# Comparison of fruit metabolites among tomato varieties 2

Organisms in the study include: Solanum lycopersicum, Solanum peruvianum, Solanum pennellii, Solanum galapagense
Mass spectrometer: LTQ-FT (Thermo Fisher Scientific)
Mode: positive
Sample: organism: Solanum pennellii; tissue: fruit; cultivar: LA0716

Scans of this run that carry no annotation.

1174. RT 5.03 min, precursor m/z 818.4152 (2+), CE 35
666.0682 16
679.8454 28
680.4815 15
687.8962 9
722.4039 9
727.7371 8
736.4819 66
744.2543 9
777.8013 31
778.4365 10
786.5621 100
801.0721 20
994.3351 10
1065.4264 15
1164.5352 36
1165.6713 15
1221.5173 15
1358.5155 7

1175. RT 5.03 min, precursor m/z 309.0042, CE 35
174.9893 5
175.9740 4
202.0076 9
203.0447 18
209.2074 6
210.1747 8
239.0644 3
244.0930 13
245.0585 85
246.0681 14
265.8733 13
266.9262 34
279.9922 12
281.0068 100
282.0933 3

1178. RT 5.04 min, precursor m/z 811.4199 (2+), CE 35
666.5123 11
680.2314 47
681.1668 14
723.0364 17
736.3344 13
736.9757 100
737.8619 5
788.3214 12
789.0231 7
793.6337 10
802.0540 4
994.4468 4
1065.5039 4
1066.4769 8
1164.5531 7
1165.4871 16
1166.4771 7
1222.5552 6

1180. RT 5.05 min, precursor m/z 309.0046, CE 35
175.0766 4
176.0667 6
181.0805 3
202.0085 12
203.0596 18
209.1124 7
210.1924 10
238.0436 2
243.9845 9
245.0902 88
246.0889 13
265.9369 12
266.9367 33
280.0035 8
280.9985 100

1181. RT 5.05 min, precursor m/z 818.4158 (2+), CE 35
472.3221 7
666.0757 14
680.0386 46
687.9500 8
722.4594 10
736.2867 44
736.9069 19
744.2581 12
778.0528 48
786.5678 100
801.1521 17
808.4749 6
994.4595 11
1065.3989 14
1164.4661 37
1165.4941 16
1221.4658 14
1358.4691 7

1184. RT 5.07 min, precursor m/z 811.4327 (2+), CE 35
666.1887 7
666.8990 5
680.2166 43
680.8879 12
722.9981 12
727.7277 3
736.8129 100
737.5021 21
788.2850 15
789.1041 7
793.6245 6
794.4771 4
802.0850 4
1066.3774 4
1164.5131 8
1165.5535 14
1166.5779 4
1222.4851 7

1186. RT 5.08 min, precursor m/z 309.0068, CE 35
174.9916 4
176.0425 5
181.1454 4
201.8905 12
202.9491 25
209.1059 11
210.1515 11
239.0013 3
244.0170 10
245.0650 100
246.1440 13
265.9199 14
266.9169 38
280.0806 14
281.0249 96
282.1932 4

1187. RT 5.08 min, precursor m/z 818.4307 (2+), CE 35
472.2773 8
665.8048 7
666.4484 7
679.9503 53
736.2507 41
736.9559 30
744.2906 8
777.8118 39
778.4435 20
786.5845 100
801.0697 17
994.4786 14
1065.3430 14
1164.4642 45
1165.6547 16
1221.5154 13
1222.6589 11
1358.5856 11

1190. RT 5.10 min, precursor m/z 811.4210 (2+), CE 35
666.2741 10
666.9334 5
679.9139 13
680.5157 38
681.4537 3
722.9216 11
728.0906 6
736.9529 100
788.5536 20
793.3740 6
793.9984 4
995.4350 3
1065.4165 3
1066.4827 6
1164.5085 7
1165.4662 15
1166.5219 5
1222.5171 6

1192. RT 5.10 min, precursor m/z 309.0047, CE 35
175.0143 5
176.1238 4
181.1947 2
202.0030 9
202.9809 21
209.1051 8
210.1504 8
244.1595 9
245.0871 91
246.1625 14
266.0236 11
267.0558 28
280.0468 10
281.0667 100

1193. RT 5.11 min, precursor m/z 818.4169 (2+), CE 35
472.1976 13
666.0109 24
680.0085 66
722.5571 18
736.5588 100
744.5740 29
777.3393 14
778.0863 69
786.4080 92
787.0712 83
801.0406 23
994.3855 14
1065.4524 23
1066.4590 13
1164.4636 56
1165.5027 36
1221.5591 18
1222.6177 13

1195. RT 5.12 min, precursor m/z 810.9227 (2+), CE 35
665.7329 11
666.4813 10
679.7913 32
680.4489 29
722.3339 6
722.9991 7
727.5018 3
736.5479 100
737.4028 14
788.0931 23
793.1418 10
994.4304 4
1065.4414 7
1066.5681 4
1164.4348 15
1165.5944 10
1221.5353 7
1222.5752 5

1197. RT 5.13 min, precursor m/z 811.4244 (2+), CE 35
666.6506 11
680.3723 44
681.3438 4
723.0675 10
728.5938 3
736.9408 100
737.9534 4
788.5338 18
793.1884 4
794.0356 6
995.5888 4
1065.3785 3
1066.4392 5
1164.5354 6
1165.5171 15
1166.5300 4
1221.4836 3
1222.5129 6

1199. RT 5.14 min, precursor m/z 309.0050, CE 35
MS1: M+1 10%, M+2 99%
175.0241 5
176.1025 5
181.1176 4
201.9563 10
203.0366 25
209.0725 10
210.1774 9
239.0321 3
244.0659 10
245.0306 94
246.1285 14
265.9520 17
267.0262 44
280.1971 12
280.9913 100
282.0928 3

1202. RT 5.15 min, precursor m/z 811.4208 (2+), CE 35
665.9860 5
666.6339 13
679.7646 9
680.4944 57
681.4269 4
722.9594 18
727.9154 5
736.7700 100
737.4628 34
788.4916 26
793.6614 12
802.0950 7
995.4769 4
1066.4937 8
1164.5011 8
1165.5522 20
1166.5430 6
1222.5126 10

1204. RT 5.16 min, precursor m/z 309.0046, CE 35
175.0280 5
176.0670 5
181.0014 3
202.0205 13
203.0898 21
209.0922 9
210.1194 10
244.0193 11
245.0349 98
246.1238 13
265.9653 13
266.9344 34
280.1395 13
280.9984 100
282.0470 3

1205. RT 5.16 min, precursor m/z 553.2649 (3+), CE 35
451.3679 22
457.0347 17
466.4062 17
468.0806 14
532.0203 15
538.4529 20
541.5612 17
542.3453 21
575.4677 45
621.6813 13
622.4091 15
631.9876 51
676.3625 16
677.0615 15
681.9379 19
690.4874 100
701.4645 28
746.9177 18

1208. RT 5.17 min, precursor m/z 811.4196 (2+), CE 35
666.4035 11
679.8900 13
680.5217 45
723.0323 14
727.9583 3
736.9461 100
737.9316 4
788.4711 19
793.1635 3
793.8101 10
802.2039 4
1065.3784 4
1066.4166 7
1164.5276 7
1165.5303 15
1166.5094 5
1221.4604 3
1222.5372 7

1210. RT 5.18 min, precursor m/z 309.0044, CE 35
174.9014 4
175.9540 4
181.0199 3
202.0363 11
203.0529 21
209.0603 8
210.1537 8
244.0247 11
245.0742 83
246.0182 14
266.0225 12
266.9620 32
268.0106 2
279.9808 11
280.9700 100
282.0028 5

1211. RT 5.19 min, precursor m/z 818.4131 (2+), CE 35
472.2446 12
665.7737 17
679.8094 53
680.4356 46
722.4949 15
736.5430 97
737.4737 17
744.6231 18
778.1146 96
786.3293 82
787.0221 100
801.5557 26
809.4782 15
1065.3947 17
1066.4739 14
1164.4625 57
1165.4834 31
1221.5125 21

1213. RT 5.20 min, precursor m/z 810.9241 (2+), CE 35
665.7906 11
666.4355 6
680.0784 50
680.9373 6
722.5923 17
727.7194 5
736.5587 100
737.4011 14
787.8468 13
788.5555 11
793.1257 8
994.4426 4
1065.3633 7
1066.4325 4
1164.4817 18
1165.4697 10
1221.4983 8
1222.5251 5

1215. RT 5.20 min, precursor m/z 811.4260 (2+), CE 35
666.4826 17
680.3898 68
681.4376 5
722.8003 14
723.4852 5
728.1832 5
736.8383 100
737.5528 29
788.5229 29
793.6507 11
994.4714 4
995.4754 4
1065.5066 6
1066.4788 7
1164.4940 8
1165.5359 24
1166.5626 7
1222.5422 8

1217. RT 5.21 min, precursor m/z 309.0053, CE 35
174.9741 5
176.0943 4
181.1637 3
201.9917 10
203.0404 20
209.0527 7
210.0511 7
238.9911 2
241.0440 2
244.0073 11
245.0609 78
246.0375 14
265.9575 10
266.9787 38
267.9867 2
280.1106 10
281.0441 100
282.1081 5

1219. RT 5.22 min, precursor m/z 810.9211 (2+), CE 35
665.7982 11
666.5893 12
679.7816 56
680.4590 48
722.3389 13
723.0032 11
727.6601 7
736.2802 100
737.0530 99
788.1462 41
793.2206 13
994.3445 8
1065.4000 14
1066.4592 9
1164.5798 31
1165.5417 17
1221.5265 14
1222.4915 10

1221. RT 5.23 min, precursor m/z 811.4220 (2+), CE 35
666.3845 18
680.3644 67
722.8409 16
723.5050 5
727.7722 4
728.5909 6
736.7950 100
737.4706 35
788.4932 25
793.7845 13
995.4353 4
1065.5587 5
1066.4460 8
1164.4882 9
1165.5145 20
1166.4880 6
1221.5708 4
1222.6239 8

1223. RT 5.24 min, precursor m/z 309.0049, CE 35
175.0931 5
176.0255 6
181.0486 3
202.0419 12
203.0420 23
209.0420 7
210.2020 8
244.1956 13
245.0393 84
246.0675 15
265.9828 11
266.9651 36
279.9993 9
280.9995 100
282.0870 2

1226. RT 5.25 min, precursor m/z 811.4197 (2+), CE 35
308.2079 4
665.8867 5
666.5889 12
680.2309 49
680.9730 17
723.0236 16
736.7631 100
737.4631 28
788.4608 25
793.2417 4
794.0081 8
995.3945 4
1065.3413 5
1066.4005 6
1164.3750 8
1165.4817 20
1166.5222 6
1222.5093 8

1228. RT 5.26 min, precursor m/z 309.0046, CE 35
175.1664 2
175.9629 4
181.1704 2
202.0552 12
203.0848 21
209.0250 11
210.1143 10
217.1369 2
224.0134 2
239.0542 3
244.0616 8
245.0492 87
246.1215 14
265.9875 12
266.9700 38
279.9972 8
280.9861 100
281.9700 3

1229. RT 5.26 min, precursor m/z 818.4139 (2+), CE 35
571.2863 10
666.1893 15
679.7946 32
680.4250 21
722.5701 13
736.3311 43
736.9810 25
778.0010 42
786.6044 100
787.4499 17
801.1326 19
994.4551 8
1065.3831 16
1066.4082 9
1164.4900 35
1165.5371 17
1221.4612 14
1358.5864 9

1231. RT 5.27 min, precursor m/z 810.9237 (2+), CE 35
666.0276 20
679.8190 49
680.4649 40
722.3558 14
723.0784 11
727.7421 10
736.2726 100
736.9626 76
788.0729 30
793.1214 14
801.7106 5
994.3965 7
1065.4591 14
1066.4612 6
1164.5117 27
1165.5524 17
1221.5305 11
1222.6246 5

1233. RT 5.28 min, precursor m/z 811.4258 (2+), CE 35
666.4827 17
680.2429 59
680.9201 17
722.7453 10
723.3856 8
727.7980 4
728.4860 4
736.7796 100
737.4684 41
788.5269 30
793.6843 17
995.5916 6
1065.4590 5
1066.5476 9
1164.6217 10
1165.5603 22
1166.4127 7
1222.4530 11

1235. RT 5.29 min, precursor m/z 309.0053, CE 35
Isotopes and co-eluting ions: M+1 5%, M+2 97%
174.9421 5
176.1248 6
181.1160 2
202.0267 12
203.1043 21
209.1778 11
210.0917 8
217.1459 2
239.1193 3
244.0406 14
245.0537 92
246.1404 16
266.0146 12
267.0438 31
280.1915 16
281.0086 100

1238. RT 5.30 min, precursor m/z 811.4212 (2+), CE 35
666.1894 14
666.9905 3
680.2482 44
680.9302 13
722.8427 13
723.5307 5
728.3734 4
736.8007 100
737.4709 35
788.5706 22
793.7098 7
995.4417 3
1065.4629 4
1066.4784 7
1164.5511 8
1165.5212 17
1166.5138 6
1222.5474 7

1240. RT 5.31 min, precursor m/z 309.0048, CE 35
174.9415 5
175.9872 5
181.1285 3
201.9663 13
203.0533 21
209.1609 9
210.2028 9
217.0710 3
244.2279 12
245.0612 85
246.0752 13
265.9160 11
266.9277 30
280.1449 11
280.9780 100
281.9946 2

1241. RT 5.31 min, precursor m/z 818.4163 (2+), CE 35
571.2700 7
666.0205 17
679.9636 47
687.8974 9
722.5200 11
736.2892 44
736.9874 18
744.5056 12
777.5907 12
778.2269 35
786.5640 100
801.2563 12
994.4754 8
1065.4338 18
1164.4844 37
1165.5171 15
1221.4807 14
1358.4954 6

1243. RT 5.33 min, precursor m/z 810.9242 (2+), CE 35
666.0801 21
679.8763 53
680.5191 43
722.6326 22
727.6273 8
736.2889 100
736.9834 92
787.9531 22
788.9130 8
793.5895 13
801.7211 5
994.3903 6
1065.4368 14
1066.4556 6
1164.5586 33
1165.5138 16
1221.4545 11
1222.5625 7

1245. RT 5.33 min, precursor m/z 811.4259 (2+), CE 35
666.4717 15
679.8229 10
680.5875 61
722.7682 12
728.0795 8
736.7645 100
737.4976 31
788.3803 17
789.0269 9
793.2328 5
794.0467 8
995.4250 5
1065.3922 5
1066.4795 8
1164.5044 9
1165.5551 21
1166.6489 5
1222.5850 6

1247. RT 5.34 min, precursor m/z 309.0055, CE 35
175.0862 5
176.0135 7
181.0952 4
202.0230 12
203.0541 19
209.0735 10
210.0843 10
224.0944 2
239.0998 3
244.1053 13
245.0592 93
246.0770 20
265.9426 15
266.9344 38
267.9323 3
280.1075 17
280.9908 100
282.0717 4

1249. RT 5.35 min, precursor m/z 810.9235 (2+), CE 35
456.2521 3
666.0908 15
680.0622 48
680.9601 6
722.6236 13
727.7361 4
736.6293 100
787.8299 11
788.5501 10
793.1815 7
793.8336 4
994.4722 3
1065.4697 7
1066.4219 4
1164.5236 16
1165.5161 9
1221.4917 6
1222.4917 5

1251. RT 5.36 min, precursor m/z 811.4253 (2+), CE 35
666.5679 14
680.2947 48
681.0532 9
722.7477 11
728.0399 6
736.7748 100
737.5141 43
788.5652 28
793.3782 7
794.1226 9
802.0308 5
995.3190 5
1066.5439 6
1164.4797 7
1165.5562 17
1166.6375 5
1221.5553 4
1222.5005 10

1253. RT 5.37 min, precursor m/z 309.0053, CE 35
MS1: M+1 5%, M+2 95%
174.9729 5
175.9629 5
181.1600 3
201.9345 12
202.9742 21
209.0927 11
210.1799 9
217.1414 2
238.9747 2
244.0745 11
245.0765 85
246.0754 14
265.9596 13
266.9773 34
279.9806 12
281.0403 100
282.0228 4

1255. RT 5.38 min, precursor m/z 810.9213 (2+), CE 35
666.0092 13
680.0154 54
681.0047 4
722.6133 12
727.6483 5
736.5231 100
737.4979 8
787.8063 11
788.4932 11
793.1669 6
793.9566 3
994.3660 3
1065.4937 9
1066.4652 3
1164.5219 16
1165.5247 9
1221.5522 9
1222.6215 4

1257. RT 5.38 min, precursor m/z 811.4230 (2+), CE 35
666.2825 8
666.9756 3
680.2634 38
680.9714 10
722.7869 8
723.4064 3
728.0045 6
736.9346 100
737.9821 4
788.4706 17
793.8172 9
802.2429 3
1065.5476 3
1066.5027 6
1164.5594 7
1165.5061 14
1166.4551 4
1222.5740 5

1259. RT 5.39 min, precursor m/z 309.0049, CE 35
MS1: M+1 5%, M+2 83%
174.9945 4
176.0184 4
201.9868 12
202.9968 20
209.0818 9
210.1318 9
244.1935 11
245.0500 86
246.1287 13
265.9542 12
266.9601 31
268.0674 2
280.0637 9
281.0475 100
282.0985 2

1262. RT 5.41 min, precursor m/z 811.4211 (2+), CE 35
666.1910 13
666.8432 6
680.2432 56
681.0367 17
722.7499 14
723.5280 6
728.0909 7
736.7814 100
737.4958 39
788.4308 26
793.6249 13
794.6087 4
995.4382 6
1065.4957 5
1066.4552 10
1164.5920 10
1165.5221 20
1222.5649 10

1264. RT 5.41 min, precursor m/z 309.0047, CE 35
174.9265 5
176.0713 4
181.0773 2
202.0306 12
203.0707 18
209.1505 8
210.0987 9
244.0541 11
245.0302 88
246.1103 14
266.0003 13
266.9286 32
280.0076 9
280.9899 100
282.0608 3

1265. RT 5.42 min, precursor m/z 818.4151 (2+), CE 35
666.0115 16
680.0122 53
687.9824 8
722.5516 11
736.5391 69
744.5695 11
777.8402 37
778.4518 11
786.5967 100
800.7560 8
801.3859 7
808.4142 6
994.4561 10
1065.4200 14
1066.4500 6
1164.4652 39
1165.5015 19
1221.5095 16

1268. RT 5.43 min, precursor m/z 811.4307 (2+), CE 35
666.1870 16
666.9993 4
680.2023 52
681.0207 18
722.7928 12
723.4251 4
728.0071 5
736.7968 100
737.4086 28
788.4668 21
793.6239 13
794.5703 4
802.0188 4
1066.5383 9
1164.4716 10
1165.5052 24
1166.5330 7
1222.5902 9

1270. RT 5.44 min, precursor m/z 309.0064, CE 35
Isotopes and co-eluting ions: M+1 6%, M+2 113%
175.0204 4
176.0425 6
181.0596 3
202.0266 11
203.0982 19
209.0896 9
210.1365 7
238.9384 3
244.0739 11
245.0485 94
246.0505 14
266.0290 13
266.9538 38
280.1486 12
280.9854 100
282.0822 2

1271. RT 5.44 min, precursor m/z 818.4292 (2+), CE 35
666.0143 16
679.9828 46
687.9471 12
722.3891 9
736.2219 42
736.8726 27
744.2744 9
777.7272 36
778.4415 14
786.5582 100
800.7479 11
801.5933 15
994.4504 12
1065.4323 15
1164.5334 38
1165.6195 15
1221.4968 14
1358.6249 9

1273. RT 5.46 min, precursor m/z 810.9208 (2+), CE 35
666.0820 25
679.8066 54
680.5117 42
722.3085 11
723.0443 14
727.7018 9
736.2950 100
737.0433 91
788.0701 33
793.2202 10
794.0268 8
994.4763 6
1065.4165 11
1066.4573 7
1164.4485 31
1165.5583 14
1221.5028 10
1222.5305 6

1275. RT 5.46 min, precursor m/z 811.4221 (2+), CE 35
666.2227 14
666.9155 4
680.2866 51
681.0822 11
722.9954 16
727.8320 4
736.5136 32
737.1667 100
788.3853 13
789.0881 8
793.6526 7
794.5098 5
1065.4296 4
1066.4634 5
1164.4932 6
1165.5559 19
1166.6283 4
1222.5524 8

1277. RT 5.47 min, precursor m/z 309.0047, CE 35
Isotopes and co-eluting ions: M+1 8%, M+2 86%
174.8842 4
176.0305 6
181.1704 4
202.0041 11
202.9896 19
209.1245 8
210.0724 12
217.1274 2
244.1587 12
245.0724 90
246.0488 15
265.9618 12
267.0271 32
280.0745 10
281.0177 100
282.1049 2

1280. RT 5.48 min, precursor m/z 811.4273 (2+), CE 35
666.1955 12
680.2393 48
680.9871 15
722.8038 14
723.4460 5
728.0768 7
736.7888 100
737.4631 33
788.3342 16
789.0109 8
793.5815 12
802.1432 5
1065.5144 5
1066.5076 8
1164.4811 7
1165.5286 18
1166.5635 6
1222.5724 8

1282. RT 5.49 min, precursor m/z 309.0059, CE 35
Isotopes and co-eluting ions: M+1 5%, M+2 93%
175.0843 3
176.0427 5
181.1389 3
202.0239 12
203.0299 25
209.1685 12
210.1561 11
216.9958 2
238.0660 2
239.0280 2
244.0828 13
245.0507 100
246.0712 18
265.9203 14
266.9265 47
280.3228 15
281.0033 99
282.0174 3

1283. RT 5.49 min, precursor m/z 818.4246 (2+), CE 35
442.0703 6
472.2175 7
666.0288 12
680.0021 56
687.8161 8
722.5622 10
736.5583 72
744.3459 10
778.0038 44
786.5860 100
801.1368 19
808.4384 6
994.4122 13
1065.4377 20
1164.5149 37
1165.5990 18
1221.4938 14
1358.5648 8

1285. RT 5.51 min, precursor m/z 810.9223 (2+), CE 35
666.0191 20
680.0582 85
680.8578 9
722.5762 20
727.5701 7
736.3782 100
736.9904 70
788.0682 26
793.2216 12
794.0004 5
994.4465 6
1065.4768 10
1066.4348 8
1164.5139 26
1165.4948 13
1166.5504 4
1221.5309 9
1222.4761 7

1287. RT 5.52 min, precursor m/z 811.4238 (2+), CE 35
666.4572 14
680.3536 46
681.4652 4
722.9099 12
727.9065 3
728.7003 2
736.9601 100
737.9621 5
788.4872 18
793.5921 7
794.3990 4
1065.2931 3
1066.5962 7
1067.4751 3
1164.5049 5
1165.5020 12
1166.5583 3
1222.6228 7

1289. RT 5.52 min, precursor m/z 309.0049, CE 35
174.9897 5
176.0051 6
181.0880 3
201.9779 11
202.9953 20
209.0797 10
210.1418 8
217.1595 2
244.0193 11
245.0169 83
246.1266 13
265.9564 11
267.0128 29
280.0103 11
280.9933 100

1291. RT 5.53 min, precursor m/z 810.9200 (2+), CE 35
308.2986 3
666.1039 11
680.0582 53
680.9465 5
722.5736 11
727.6380 3
728.3746 3
736.5688 100
737.4354 7
788.0624 17
793.2449 7
994.4155 4
1065.4435 6
1066.5001 3
1164.4937 18
1165.4722 9
1221.5134 6
1222.4980 4
